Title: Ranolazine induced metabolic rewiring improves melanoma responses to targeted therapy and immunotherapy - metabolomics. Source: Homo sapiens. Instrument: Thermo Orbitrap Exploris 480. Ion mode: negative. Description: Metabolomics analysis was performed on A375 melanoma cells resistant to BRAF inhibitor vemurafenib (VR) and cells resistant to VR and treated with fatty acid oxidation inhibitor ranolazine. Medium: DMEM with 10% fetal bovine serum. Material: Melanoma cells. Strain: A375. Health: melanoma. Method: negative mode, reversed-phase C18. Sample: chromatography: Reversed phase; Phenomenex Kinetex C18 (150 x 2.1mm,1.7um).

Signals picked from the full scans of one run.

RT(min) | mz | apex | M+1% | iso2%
3.66 | 383.190 | 5.9e4 | - | -
3.66 | 138.890 | 5.9e4 | - | -
3.66 | 447.271 | 5.5e4 | - | -
3.66 | 835.634 | 5.5e4 | - | -
3.66 | 420.153 | 5.1e4 | - | -
3.66 | 925.845 | 5.1e4 | - | -
3.66 | 134.897 | 8.7e4 | - | -
3.67 | 276.054 | 9.2e4 | - | -
3.67 | 345.282 | 6.4e4 | - | -
3.67 | 197.022 | 6.4e4 | - | -
3.67 | 590.472 | 5.3e4 | - | -
3.67 | 119.933 | 5.0e4 | - | -
3.68 | 419.151 | 2.7e5 | - | -
3.68 | 669.298 | 1.0e5 | - | -
3.68 | 273.075 | 6.4e4 | - | -
3.68 | 880.639 | 9.4e4 | 37 | -
3.68 | 134.897 | 7.0e4 | - | -
3.69 | 441.263 | 5.4e4 | - | -
3.69 | 641.370 | 5.9e5 | - | -
3.69 | 713.300 | 5.2e5 | 55 | -
3.69 | 309.280 | 3.3e5 | 22 | -
3.69 | 879.636 | 2.3e5 | - | -
3.69 | 658.360 | 2.0e5 | 59 | -
3.69 | 421.148 | 1.5e5 | - | -
3.69 | 72.821 | 6.8e4 | - | -
3.69 | 70.149 | 6.1e4 | - | -
3.69 | 757.525 | 5.0e4 | - | -
3.71 | 157.051 | 3.9e5 | - | -
3.71 | 171.067 | 3.1e5 | - | -
3.71 | 107.036 | 1.0e5 | - | -
3.71 | 169.051 | 8.8e4 | - | -
3.71 | 715.305 | 6.3e4 | - | -
3.71 | 117.933 | 5.1e4 | - | -
3.72 | 154.966 | 2.4e5 | - | -
3.72 | 222.125 | 7.2e4 | - | -
3.72 | 347.094 | 7.5e4 | - | -
3.72 | 401.141 | 6.5e4 | - | -
3.73 | 389.326 | 6.3e4 | - | -
3.73 | 134.897 | 5.4e4 | - | -
3.73 | 227.399 | 1.8e5 | - | -
3.74 | 467.287 | 1.7e5 | - | -
3.74 | 196.029 | 5.7e4 | - | -
3.74 | 95.952 | 2.7e5 | - | -
3.74 | 329.288 | 8.8e4 | - | -
3.74 | 389.326 | 6.4e4 | - | -
3.74 | 513.365 | 6.2e4 | - | -
3.74 | 237.098 | 6.2e4 | - | -
3.74 | 371.138 | 4.9e4 | - | -
3.75 | 87.009 | 6.3e5 | - | -
3.75 | 221.121 | 6.2e5 | - | -
3.75 | 227.401 | 2.2e5 | - | -
3.75 | 165.019 | 1.9e5 | - | -
3.75 | 287.114 | 1.1e5 | - | -
3.75 | 100.004 | 9.9e4 | - | -
3.75 | 229.067 | 9.6e4 | - | -
3.75 | 80.975 | 6.6e4 | - | -
3.75 | 146.046 | 5.8e4 | - | -
3.75 | 285.083 | 3.0e5 | - | -
3.75 | 365.164 | 1.3e5 | - | -
3.75 | 175.080 | 9.4e4 | - | -
3.75 | 259.082 | 9.2e4 | - | -
3.75 | 306.201 | 7.9e4 | - | -
3.75 | 243.932 | 6.4e4 | - | -
3.75 | 389.273 | 6.0e4 | - | -
3.76 | 365.219 | 7.0e5 | - | -
3.76 | 128.010 | 5.3e5 | - | -
3.76 | 72.993 | 4.1e5 | - | -
3.76 | 245.103 | 2.7e5 | - | -
3.76 | 288.073 | 2.5e5 | - | -
3.76 | 579.358 | 2.1e5 | 34 | -
3.76 | 210.044 | 1.9e5 | - | -
3.76 | 129.019 | 1.7e5 | - | -
3.76 | 453.271 | 1.6e5 | - | -
3.76 | 945.568 | 1.5e5 | - | -
3.76 | 688.582 | 1.4e5 | - | -
3.76 | 273.098 | 1.4e5 | - | -
3.76 | 207.106 | 1.4e5 | - | -
3.76 | 171.048 | 1.4e5 | - | -
3.76 | 403.325 | 1.4e5 | - | -
3.76 | 411.170 | 1.3e5 | - | -
3.76 | 175.061 | 1.3e5 | - | -
3.76 | 114.020 | 1.3e5 | - | -
3.76 | 171.066 | 1.2e5 | - | -
3.76 | 913.582 | 1.2e5 | 58 | -
3.76 | 217.072 | 1.2e5 | - | -
3.76 | 773.534 | 1.2e5 | - | -
3.76 | 570.466 | 1.1e5 | - | -
3.76 | 298.070 | 1.1e5 | - | -
3.76 | 213.077 | 9.8e4 | - | -
3.76 | 91.004 | 9.1e4 | - | -
3.76 | 99.020 | 9.0e4 | - | -
3.76 | 104.954 | 9.0e4 | - | -
3.76 | 221.082 | 9.0e4 | - | -
3.76 | 97.066 | 8.0e4 | - | -
3.76 | 301.129 | 7.8e4 | - | -
3.76 | 271.119 | 7.6e4 | - | -
3.76 | 201.906 | 7.3e4 | - | -
3.76 | 597.368 | 7.1e4 | - | -
3.76 | 367.358 | 7.0e4 | - | -
3.76 | 99.045 | 6.6e4 | - | -
